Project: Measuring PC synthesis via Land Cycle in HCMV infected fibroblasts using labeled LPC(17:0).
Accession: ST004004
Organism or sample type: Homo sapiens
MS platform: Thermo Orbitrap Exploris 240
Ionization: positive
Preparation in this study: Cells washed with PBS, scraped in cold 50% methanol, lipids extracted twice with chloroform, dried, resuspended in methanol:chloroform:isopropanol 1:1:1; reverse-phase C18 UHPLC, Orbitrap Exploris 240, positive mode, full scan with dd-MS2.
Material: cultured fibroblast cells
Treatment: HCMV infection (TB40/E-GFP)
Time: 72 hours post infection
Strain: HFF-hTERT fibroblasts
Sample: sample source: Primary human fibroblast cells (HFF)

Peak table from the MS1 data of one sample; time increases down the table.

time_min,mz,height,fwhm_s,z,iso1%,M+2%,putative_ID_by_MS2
7.27,742.5381,8.4e6,9,1,52,-,C41H77NO8P+
7.27,503.1074,7.1e6,4,1,46,27,
7.27,519.1386,4.9e6,4,1,42,26,
7.27,540.5348,4.3e6,4,1,36,-,
7.27,788.5186,2.8e6,6,1,44,-,
7.27,299.0617,2.4e6,4,-,-,-,
7.27,813.5456,2.3e6,12,-,-,-,
7.27,719.6064,1.7e6,7,-,-,-,C40H83N2O6P [M+H]+
7.27,830.5666,1.7e6,10,1,58,-,
7.27,1580.0947,1.4e6,2,1,49,-,
7.27,698.5123,1.1e6,6,1,25,-,
7.27,820.5844,1.1e6,18,-,-,-,
7.28,731.6062,3.0e7,6,1,46,13,
7.28,790.5595,2.6e7,10,1,49,15,
7.28,692.5587,5.7e6,9,1,49,12,
7.28,674.5119,4.5e6,7,1,44,13,
7.28,358.2013,9.4e5,25,-,-,-,
7.30,728.6034,1.9e6,4,1,41,-,HexCer 36:1;O2; C42H81NO8 [M+H]+
7.30,840.5750,1.3e6,10,-,-,-,
7.31,812.5421,4.8e6,12,-,-,-,
7.31,753.5882,1.5e6,7,1,46,-,C41H83N2O6P [M+Na]+
7.31,834.5245,9.8e5,14,-,-,-,
7.32,784.5848,1.0e8,15,1,49,-,
7.32,1251.8297,1.2e6,4,1,55,-,
7.33,730.5381,5.8e6,7,1,48,-,C40H77NO8P+
7.34,793.5595,1.6e6,6,-,-,-,
7.34,370.3032,1.0e6,7,-,-,-,
7.35,558.4727,2.0e7,6,1,39,8,
7.35,642.5666,1.1e7,6,1,45,9,
7.35,716.5589,6.7e6,10,1,47,-,C40H78NO7P [M+H]+
7.35,628.5509,1.8e6,7,1,53,-,
7.35,600.5196,1.7e6,6,1,40,-,
7.35,692.5228,1.6e6,5,1,51,-,
7.35,778.5366,1.2e6,5,1,47,-,
7.36,397.3313,1.1e7,6,1,26,3,
7.36,794.5671,2.3e6,7,1,47,-,
7.37,748.5278,2.0e7,6,1,52,-,
7.37,794.6263,4.7e6,6,-,-,-,
7.37,369.3000,4.2e6,7,-,-,-,C22H41O4+
7.37,770.5097,4.0e6,4,1,36,-,
7.37,563.4281,2.9e6,6,1,33,8,
7.41,756.5520,4.7e6,7,1,46,-,
7.41,795.6299,2.2e6,7,1,34,-,
7.42,734.5693,1.5e8,7,1,42,11,
7.42,772.5848,6.1e7,9,1,50,13,C43H83NO8P+
7.42,835.6038,4.8e6,9,-,-,-,
7.42,796.5849,4.2e6,13,1,58,-,C45H83NO8P+
7.42,746.5103,3.9e6,4,1,40,-,
7.42,757.6215,1.8e6,7,-,-,-,C43H86N2O6P+
7.43,520.5087,3.4e7,4,1,38,7,C34H66NO2+
7.43,718.5743,2.5e7,7,1,47,10,C40H80NO7P [M+H]+
7.43,639.6400,2.9e6,4,1,46,-,
7.43,560.5011,2.8e6,4,1,35,-,
7.43,413.3779,2.5e6,4,1,27,-,
7.43,564.5154,1.1e6,3,-,-,-,
7.44,538.5192,1.4e7,4,1,35,8,Cer 34:1;O2; C34H67NO3 [M+H]+
7.44,502.4981,1.3e6,4,1,46,-,
7.44,1320.0790,1.3e6,3,1,77,-,
7.44,743.5777,1.1e6,12,-,-,-,
7.45,724.5276,3.5e7,5,1,48,12,
7.45,766.5745,3.7e6,8,1,56,-,
7.45,1442.0582,1.8e6,3,1,112,45,
7.45,1132.7709,1.5e6,5,1,60,-,
7.45,1490.9077,1.2e6,4,-,-,-,
7.46,700.5276,3.3e6,9,1,45,-,C39H74NO7P [M+H]+
7.46,721.6452,1.9e6,5,1,55,-,
7.47,1484.1063,4.7e6,5,1,98,51,
7.47,733.6207,3.5e6,8,-,-,-,C41H85N2O6P [M+H]+
7.47,1468.9254,2.5e6,4,1,79,36,
7.47,763.6255,2.4e6,5,-,-,-,
7.47,816.5744,2.0e6,16,-,-,-,
7.47,1500.0936,1.9e6,5,1,131,-,
7.47,746.5971,1.0e6,12,-,-,-,
7.48,760.5847,1.7e9,7,1,48,13,
7.48,718.5379,1.0e8,5,1,48,10,
7.48,1520.1624,3.7e7,6,1,94,47,
7.48,1478.1139,1.2e7,5,1,87,48,
7.48,744.5892,1.0e7,10,-,-,-,
7.48,663.4537,8.9e6,5,1,36,12,
7.48,740.5203,4.7e6,5,1,45,-,
7.48,1544.1611,3.5e6,4,1,100,-,
7.48,577.5187,3.1e6,4,1,41,-,
7.48,1436.0677,3.1e6,4,1,84,29,
7.48,1494.1466,3.1e6,5,1,85,-,
7.48,680.4797,3.0e6,4,1,26,-,
7.48,1534.1134,2.6e6,5,1,70,-,
7.48,742.5738,2.2e6,6,-,-,-,
7.48,1508.0962,1.9e6,7,1,77,-,
7.48,1533.1625,1.8e6,9,-,-,-,
7.48,804.6220,1.7e6,5,-,-,-,
7.48,1542.1449,1.7e6,5,1,75,-,
7.48,1151.3639,1.5e6,6,2,109,-,
7.48,819.6593,1.5e6,4,-,-,-,
7.48,704.5581,1.5e6,9,1,53,-,
7.48,820.6419,1.4e6,8,-,-,-,
7.48,1485.9523,1.1e6,5,1,145,-,
7.48,1311.8514,1.1e6,3,1,102,-,
7.49,774.5429,9.1e6,5,1,56,13,C45H77NO7P+
7.49,764.5726,1.3e6,6,-,-,-,
7.49,823.6041,9.6e5,7,-,-,-,
